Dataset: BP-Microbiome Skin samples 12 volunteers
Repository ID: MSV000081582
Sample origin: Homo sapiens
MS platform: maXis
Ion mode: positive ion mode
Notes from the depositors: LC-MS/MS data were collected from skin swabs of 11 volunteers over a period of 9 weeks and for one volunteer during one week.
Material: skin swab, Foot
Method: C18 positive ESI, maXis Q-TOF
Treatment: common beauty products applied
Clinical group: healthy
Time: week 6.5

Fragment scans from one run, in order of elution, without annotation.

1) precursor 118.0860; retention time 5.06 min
M/Z | Relative
117.146 | 0.29
118.087 | 1.00

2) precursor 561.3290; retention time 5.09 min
M/Z | Relative
125.092 | 0.65
157.087 | 0.54
183.138 | 0.44
189.111 | 0.43
197.093 | 0.44
227.127 | 1.00
227.151 | 0.42
227.175 | 0.47
281.047 | 0.42
312.178 | 0.51
357.213 | 0.78
373.223 | 0.73
387.240 | 0.66
401.211 | 0.71
471.355 | 0.48
506.291 | 0.53
543.315 | 0.63
544.315 | 0.74

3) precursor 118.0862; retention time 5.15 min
M/Z | Relative
118.087 | 1.00

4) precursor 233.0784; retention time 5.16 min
M/Z | Relative
155.110 | 0.50
199.099 | 0.44
208.091 | 0.27
211.014 | 0.35
217.113 | 0.54
233.077 | 1.00

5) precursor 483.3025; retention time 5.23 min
M/Z | Relative
95.085 | 0.81
181.086 | 0.65
198.074 | 0.71
212.113 | 0.71
217.116 | 0.86
217.157 | 0.60
223.124 | 0.71
255.313 | 0.68
287.168 | 0.98
293.216 | 0.84
319.110 | 0.86
345.206 | 1.00
348.816 | 0.74
357.201 | 0.73
372.204 | 0.87
389.219 | 0.74
465.310 | 0.73
481.301 | 0.94

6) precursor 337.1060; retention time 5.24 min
M/Z | Relative
101.063 | 0.84
130.064 | 0.78
164.931 | 0.67
165.030 | 0.82
177.021 | 0.94
188.004 | 0.60
209.127 | 0.69
211.170 | 1.00
222.077 | 0.46
228.056 | 0.42
249.072 | 0.57
261.114 | 0.45
276.132 | 0.55
279.888 | 0.49
301.177 | 0.81
321.209 | 0.69
335.210 | 1.00

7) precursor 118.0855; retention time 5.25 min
M/Z | Relative
94.038 | 0.29
118.085 | 1.00

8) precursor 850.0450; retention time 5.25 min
M/Z | Relative
257.956 | 0.47
265.005 | 0.36
281.176 | 0.41
303.095 | 0.50
337.008 | 0.43
347.137 | 0.38
352.274 | 0.44
401.174 | 0.40
405.221 | 0.41
445.248 | 0.62
519.300 | 0.37
544.970 | 0.50
569.217 | 0.54
665.254 | 0.40
807.999 | 1.00
809.036 | 0.43
817.413 | 0.38
850.054 | 0.37

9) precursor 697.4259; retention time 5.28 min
M/Z | Relative
107.091 | 0.42
193.161 | 0.28
288.916 | 0.29
294.204 | 0.39
331.107 | 0.33
335.153 | 0.28
349.225 | 0.38
375.167 | 0.28
399.273 | 0.31
400.999 | 0.28
417.027 | 0.35
455.331 | 0.29
456.235 | 0.30
509.207 | 0.30
509.333 | 0.35
550.782 | 0.34
559.089 | 0.29
697.420 | 1.00

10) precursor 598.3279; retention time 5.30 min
M/Z | Relative
123.115 | 0.20
151.046 | 0.25
154.096 | 0.25
210.899 | 0.21
214.931 | 0.20
285.094 | 0.16
291.072 | 0.16
337.285 | 0.20
409.228 | 0.30
433.072 | 0.16
437.225 | 0.17
497.145 | 0.14
497.872 | 0.20
544.835 | 0.19
553.131 | 0.15
563.361 | 0.14
596.330 | 0.16
598.326 | 1.00

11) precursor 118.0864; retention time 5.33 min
M/Z | Relative
101.002 | 0.26
118.087 | 1.00

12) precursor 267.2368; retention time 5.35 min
M/Z | Relative
139.023 | 0.37
147.996 | 0.28
151.073 | 0.51
156.042 | 0.50
165.094 | 0.48
166.928 | 0.68
169.049 | 0.48
196.061 | 0.41
206.191 | 0.40
209.935 | 0.31
215.202 | 0.13
224.093 | 0.56
232.921 | 0.44
236.087 | 0.41
249.203 | 0.35
254.100 | 1.00
254.738 | 0.30

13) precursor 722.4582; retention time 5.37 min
M/Z | Relative
118.092 | 0.06
135.076 | 0.07
227.142 | 0.06
228.122 | 0.07
268.141 | 0.08
268.258 | 0.06
393.313 | 0.10
394.342 | 0.07
434.985 | 0.08
437.194 | 1.00
438.197 | 0.38
439.192 | 0.11
549.108 | 0.06
571.429 | 0.06
598.331 | 0.07
665.562 | 0.07
684.387 | 0.09
685.256 | 0.07

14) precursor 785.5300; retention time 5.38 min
M/Z | Relative
123.082 | 0.08
209.115 | 0.09
228.134 | 0.08
268.263 | 1.00
269.268 | 0.24
293.169 | 0.08
333.129 | 0.09
371.326 | 0.84
371.389 | 0.10
372.331 | 0.26
387.077 | 0.08
393.310 | 0.17
394.319 | 0.13
437.194 | 0.13
531.283 | 0.08
607.400 | 0.09
627.355 | 0.08
681.483 | 0.08

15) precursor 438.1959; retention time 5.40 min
M/Z | Relative
107.080 | 0.32
121.037 | 0.46
165.053 | 0.33
175.035 | 0.30
201.161 | 0.28
302.863 | 0.34
319.150 | 0.33
341.243 | 0.35
342.162 | 0.40
346.855 | 0.36
353.985 | 0.44
363.110 | 0.45
407.201 | 0.46
408.698 | 0.45
417.271 | 0.40
435.259 | 0.29
436.287 | 0.29
438.195 | 1.00

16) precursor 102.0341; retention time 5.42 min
M/Z | Relative
87.981 | 0.72
88.022 | 0.29
88.521 | 0.73
99.535 | 1.00

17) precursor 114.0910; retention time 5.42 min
M/Z | Relative
83.919 | 0.34
114.090 | 1.00

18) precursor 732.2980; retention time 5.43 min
M/Z | Relative
113.097 | 0.34
161.060 | 0.36
163.072 | 0.42
177.054 | 1.00
178.052 | 0.37
183.100 | 0.33
189.093 | 0.43
204.111 | 0.37
220.093 | 0.40
245.178 | 0.32
327.162 | 0.38
457.186 | 0.37
467.165 | 0.41
615.072 | 0.39
637.077 | 0.33
671.488 | 0.36
729.415 | 0.54
730.391 | 0.37

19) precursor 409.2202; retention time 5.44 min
M/Z | Relative
177.003 | 0.28
195.139 | 0.29
227.124 | 0.33
239.136 | 0.32
257.149 | 0.27
271.062 | 0.29
286.912 | 0.28
289.893 | 0.32
292.927 | 0.25
297.237 | 0.35
323.172 | 0.27
355.243 | 0.27
373.240 | 0.30
373.283 | 0.31
381.656 | 0.38
393.230 | 0.45
393.336 | 0.28
409.221 | 1.00

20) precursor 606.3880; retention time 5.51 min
M/Z | Relative
125.093 | 0.60
164.112 | 0.69
171.102 | 0.74
227.122 | 0.83
287.114 | 0.64
350.981 | 0.68
361.377 | 0.61
368.219 | 0.63
369.227 | 0.85
371.054 | 0.62
379.186 | 0.70
387.198 | 0.62
401.249 | 0.61
413.240 | 0.63
415.235 | 0.81
572.361 | 1.00
573.256 | 0.63
583.314 | 0.67

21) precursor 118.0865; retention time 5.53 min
M/Z | Relative
100.998 | 0.12
118.085 | 1.00

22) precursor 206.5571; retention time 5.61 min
M/Z | Relative
105.032 | 1.00
106.039 | 0.26
139.908 | 0.42
158.978 | 0.29
160.989 | 0.20
162.999 | 0.24
171.024 | 0.26
178.121 | 0.21
188.135 | 0.21
189.135 | 0.31
195.050 | 0.29
195.244 | 0.12
196.051 | 0.22
197.009 | 0.21
204.054 | 0.37
205.013 | 0.17
205.050 | 0.22

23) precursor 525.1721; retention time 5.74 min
M/Z | Relative
133.101 | 0.21
140.073 | 0.25
149.057 | 0.20
166.084 | 0.21
191.103 | 0.19
191.163 | 0.23
217.157 | 0.21
250.948 | 0.18
313.165 | 0.19
326.105 | 0.20
392.273 | 0.24
392.336 | 0.24
433.175 | 0.20
480.262 | 0.20
483.167 | 0.24
523.349 | 0.21
523.381 | 0.23
525.174 | 1.00

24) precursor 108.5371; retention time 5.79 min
M/Z | Relative
87.004 | 0.84
89.008 | 0.80
96.010 | 0.77
98.014 | 1.00

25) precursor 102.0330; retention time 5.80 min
M/Z | Relative
79.016 | 0.68
88.023 | 1.00

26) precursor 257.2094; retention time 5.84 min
M/Z | Relative
103.076 | 0.71
116.963 | 0.84
133.090 | 1.00
155.107 | 0.95
196.981 | 0.36
198.051 | 0.84
221.896 | 0.17
230.878 | 0.34
231.195 | 0.27
239.124 | 0.71
239.146 | 0.75
255.075 | 0.52

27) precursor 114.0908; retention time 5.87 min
M/Z | Relative
82.535 | 0.35
102.512 | 0.38
114.094 | 1.00

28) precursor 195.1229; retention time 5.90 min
M/Z | Relative
136.074 | 0.76
151.098 | 0.69
154.988 | 0.56
195.122 | 1.00

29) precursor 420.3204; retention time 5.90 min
M/Z | Relative
95.058 | 0.40
96.061 | 0.34
110.070 | 0.68
149.025 | 0.38
156.081 | 0.32
157.075 | 0.38
176.073 | 0.37
258.902 | 0.30
284.953 | 0.23
291.028 | 0.22
312.888 | 0.30
320.298 | 0.36
352.834 | 0.41
354.225 | 0.28
362.091 | 0.37
387.214 | 0.24
418.226 | 0.21
420.324 | 1.00

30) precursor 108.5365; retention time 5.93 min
M/Z | Relative
86.004 | 0.52
87.005 | 1.00
105.133 | 0.46
